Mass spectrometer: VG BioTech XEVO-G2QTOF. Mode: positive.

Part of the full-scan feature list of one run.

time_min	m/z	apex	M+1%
9.63	496.352	2.4e2	-
9.63	497.346	1.8e2	-
9.63	284.912	2.0e2	-
9.64	312.268	2.5e2	-
9.64	128.106	1.5e2	-
9.64	132.530	1.4e2	-
9.64	91.504	4.2e2	-
9.64	131.533	2.2e2	-
9.64	297.241	1.8e2	-
9.64	142.125	1.6e2	-
9.64	223.992	1.6e2	-
9.64	255.232	3.6e2	-
9.64	101.070	2.3e2	-
9.64	149.931	2.2e2	-
9.64	110.018	2.0e2	-
9.64	283.266	1.6e2	-
9.64	104.107	1.4e2	-
9.67	111.521	6.8e2	-
9.67	90.506	5.3e2	-
9.67	141.983	2.2e2	-
9.67	121.063	2.1e2	-
9.67	99.512	1.7e2	-
9.67	130.050	3.1e2	-
9.67	291.611	1.4e2	-
9.68	169.085	2.9e2	-
9.68	335.249	2.2e2	-
9.68	475.228	1.6e2	-
9.68	255.226	2.1e2	-
9.68	94.046	1.7e2	-
9.68	335.266	1.6e2	-
9.68	143.957	1.3e2	-
9.69	160.983	1.4e2	-
9.69	482.324	4.6e2	36
9.69	223.986	3.6e2	-
9.69	158.963	3.1e2	-
9.69	454.294	1.8e2	-
9.70	465.264	1.9e2	-
9.70	147.078	1.9e2	-
9.70	106.087	1.5e2	-
9.70	131.534	3.3e2	-
